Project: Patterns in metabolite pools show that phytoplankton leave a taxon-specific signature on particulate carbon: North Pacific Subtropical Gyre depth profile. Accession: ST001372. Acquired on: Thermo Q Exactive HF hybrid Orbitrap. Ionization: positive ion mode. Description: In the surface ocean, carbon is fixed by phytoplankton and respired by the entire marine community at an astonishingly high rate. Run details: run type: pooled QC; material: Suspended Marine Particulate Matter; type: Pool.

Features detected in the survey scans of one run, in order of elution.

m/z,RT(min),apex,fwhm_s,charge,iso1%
209.154,9.17,4.4e4,5,-,-
111.044,9.18,6.8e4,2,-,-
199.988,9.19,3.2e5,3,-,-
331.191,9.19,2.3e5,3,1,22
376.249,9.19,9.5e4,3,1,27
353.173,9.19,6.4e4,2,1,20
337.199,9.19,5.7e4,3,1,20
91.030,9.19,4.7e4,5,-,-
371.222,9.20,7.1e4,3,1,24
417.228,9.21,1.2e5,3,1,24
353.211,9.21,6.4e4,3,1,25
208.099,9.21,1.8e5,3,2,22
249.185,9.21,1.1e5,3,1,18
228.612,9.21,5.1e4,3,-,-
321.243,9.23,7.8e4,3,1,18
199.988,9.28,3.1e5,4,1,5
396.275,9.28,6.1e4,3,1,21
333.206,9.28,3.5e5,3,1,20
351.217,9.28,1.4e5,3,1,30
315.196,9.28,9.9e4,4,1,18
373.199,9.28,5.3e4,3,1,22
305.211,9.28,4.8e4,3,-,-
368.244,9.28,4.5e4,3,-,-
111.044,9.30,1.6e5,2,-,-
285.206,9.30,5.2e4,4,-,-
99.045,9.30,4.5e4,2,-,-
111.021,9.30,2.8e5,10,-,-
245.154,9.31,3.8e4,3,-,-
111.021,9.32,2.3e5,2,-,-
216.095,9.32,4.4e4,12,-,-
110.521,9.32,1.3e5,355,-,-
199.988,9.33,3.2e5,6,-,-
321.243,9.33,2.2e5,3,1,23
123.046,9.33,5.9e4,11,-,-
384.311,9.33,4.1e4,3,-,-
195.123,9.34,4.4e5,2,1,7
145.050,9.34,3.0e5,2,-,-
113.060,9.34,2.0e5,2,-,-
177.055,9.34,8.3e4,2,-,-
113.024,9.34,6.2e4,2,-,-
101.060,9.34,4.8e4,2,-,-
110.060,9.34,3.8e4,2,-,-
419.243,9.35,4.9e5,3,1,25
436.270,9.35,1.5e5,3,1,22
401.233,9.35,1.3e5,3,1,26
216.096,9.35,5.7e4,10,-,-
441.225,9.35,5.1e4,3,1,29
290.638,9.35,4.3e4,3,2,32
273.185,9.36,8.0e4,3,-,-
299.201,9.37,1.4e5,3,1,20
156.991,9.37,1.1e5,5,-,-
188.564,9.37,9.3e4,3,-,-
307.227,9.37,6.5e4,3,1,21
243.196,9.37,4.7e4,3,-,-
111.021,9.38,2.8e5,6,-,-
91.030,9.38,5.1e4,11,-,-
199.988,9.42,2.9e5,3,-,-
333.206,9.42,2.8e5,3,1,22
315.196,9.42,1.2e5,3,1,18
325.217,9.42,7.0e4,4,1,26
91.030,9.43,5.1e4,7,-,-
335.222,9.43,5.0e4,4,1,21
127.039,9.44,2.7e5,2,-,-
265.180,9.44,6.5e4,3,1,14
216.095,9.44,5.4e4,5,-,-
361.237,9.44,3.8e4,4,-,-
301.180,9.45,8.4e4,3,1,20
123.046,9.46,5.2e4,8,-,-
331.191,9.46,5.2e4,3,-,-
111.021,9.46,2.5e5,1,-,-
156.991,9.46,1.0e5,3,-,-
355.227,9.47,5.1e5,3,1,23
290.639,9.47,3.5e5,3,2,30
111.044,9.47,1.2e5,2,-,-
107.071,9.47,1.2e5,4,-,-
373.238,9.47,1.1e5,6,1,26
130.087,9.47,9.4e4,2,-,-
110.060,9.47,8.3e4,2,-,-
96.045,9.47,8.0e4,2,-,-
298.625,9.47,7.7e4,3,2,37
99.045,9.47,7.4e4,2,-,-
126.055,9.47,6.1e4,2,-,-
115.039,9.47,6.0e4,2,-,-
278.112,9.47,5.5e4,3,-,-
216.096,9.47,5.5e4,10,-,-
544.223,9.47,4.6e4,3,-,-
113.024,9.47,4.0e4,2,-,-
270.125,9.47,3.8e4,3,-,-
327.232,9.47,2.3e5,3,1,23
442.259,9.47,8.6e4,3,1,32
311.152,9.47,4.5e4,3,-,-
321.243,9.48,2.3e5,3,1,18
384.311,9.48,4.5e4,3,-,-
303.232,9.49,6.1e4,3,-,-
239.128,9.49,3.3e5,3,1,12
295.191,9.49,6.3e4,3,-,-
317.173,9.49,5.5e4,3,-,-
340.249,9.49,4.5e4,3,-,-
301.199,9.50,3.9e4,3,-,-
156.991,9.51,1.0e5,3,-,-
180.045,9.52,5.6e5,316,-,-
141.047,9.52,3.1e5,3,-,-
299.201,9.52,2.5e5,3,1,22
401.233,9.52,2.1e5,6,1,28
173.030,9.52,8.1e4,374,-,-
309.206,9.52,5.9e4,3,-,-
123.046,9.52,4.8e4,6,-,-
126.055,9.52,4.6e4,3,-,-
275.201,9.52,4.6e4,3,-,-
291.253,9.52,4.5e4,8,-,-
137.065,9.52,4.2e4,3,-,-
317.212,9.53,2.4e5,3,1,23
358.238,9.53,5.6e4,3,1,29
417.228,9.54,5.8e4,3,1,33
335.222,9.54,5.8e4,4,-,-
91.030,9.54,4.7e4,3,-,-
333.206,9.55,6.2e4,3,1,25
127.039,9.56,4.3e5,2,-,-
111.044,9.56,1.2e5,2,-,-
129.055,9.56,4.9e4,1,-,-
115.039,9.56,4.7e4,2,-,-
327.214,9.57,3.9e4,7,-,-
111.021,9.58,2.7e5,9,-,-
297.243,9.58,5.0e4,5,1,19
156.991,9.58,1.1e5,5,-,-
123.046,9.58,5.1e4,3,-,-
335.279,9.58,4.5e4,8,1,24
352.306,9.59,4.4e4,8,-,-
322.259,9.59,3.9e4,5,-,-
331.191,9.60,3.9e4,4,-,-
436.270,9.60,1.9e5,2,1,27
401.233,9.60,1.7e5,3,1,27
373.238,9.60,1.1e5,2,1,23
420.247,9.60,6.7e4,3,-,-
270.125,9.60,5.3e4,3,2,33
290.639,9.60,4.9e4,3,2,31
127.039,9.61,5.2e5,2,-,-
251.164,9.61,2.1e5,2,1,14
164.137,9.61,7.6e4,2,-,-
111.044,9.61,5.8e4,2,-,-
216.096,9.61,5.6e4,7,-,-
199.988,9.62,3.0e5,3,-,-
556.370,9.62,4.6e4,5,1,38
199.988,9.64,3.0e5,4,1,5
91.030,9.65,4.9e4,5,-,-
123.046,9.65,4.7e4,4,-,-
115.039,9.66,4.8e5,2,-,-
110.061,9.66,4.2e5,2,-,-
126.055,9.66,3.9e5,2,-,-
113.060,9.66,3.5e5,2,-,-
130.087,9.66,3.2e5,2,-,-
96.045,9.66,3.1e5,2,-,-
293.211,9.66,2.5e5,4,1,18
123.056,9.66,2.4e5,2,-,-
145.050,9.66,1.9e5,2,-,-
113.024,9.66,1.3e5,2,-,-
98.061,9.66,1.2e5,2,-,-
116.071,9.66,1.2e5,2,-,-
112.076,9.66,1.1e5,2,-,-
128.071,9.66,1.1e5,2,-,-
102.055,9.66,9.3e4,2,-,-
124.040,9.66,8.6e4,2,-,-
114.055,9.66,8.2e4,2,-,-
125.060,9.66,7.3e4,2,-,-
125.071,9.66,6.0e4,3,-,-
101.060,9.66,5.9e4,2,-,-
104.071,9.66,5.9e4,2,-,-
113.071,9.66,5.4e4,2,-,-
118.087,9.66,4.8e4,2,-,-
139.076,9.66,4.8e4,2,-,-
142.086,9.66,4.3e4,1,-,-
132.102,9.66,4.2e4,2,-,-
216.095,9.66,4.2e4,7,-,-
169.086,9.66,4.1e4,3,-,-
103.051,9.66,4.0e4,2,-,-
273.185,9.67,1.3e5,3,1,24
156.991,9.69,1.1e5,38,-,-
325.201,9.70,4.6e4,4,-,-
111.021,9.71,2.6e5,9,-,-
91.030,9.71,5.0e4,3,-,-
337.105,9.72,7.1e4,4,1,21
341.212,9.72,4.0e4,3,1,24
321.131,9.73,1.4e5,4,1,20
149.060,9.73,1.2e5,4,1,9
335.222,9.73,5.6e4,4,1,28
183.989,9.73,4.4e4,40,-,-
216.096,9.73,4.4e4,10,-,-
199.988,9.74,3.0e5,2,-,-
230.248,9.75,5.6e4,4,-,-
304.285,9.76,5.3e4,3,-,-
91.030,9.76,4.8e4,2,-,-
123.046,9.77,5.1e4,9,-,-
293.211,9.77,2.5e5,3,1,20
315.196,9.77,6.6e4,3,1,30
275.165,9.78,1.8e5,2,1,19
257.154,9.78,1.3e5,3,1,19
231.138,9.78,3.9e4,3,-,-
474.211,9.78,3.8e4,4,1,26
127.039,9.79,1.4e5,2,-,-
433.259,9.79,4.3e4,3,1,30
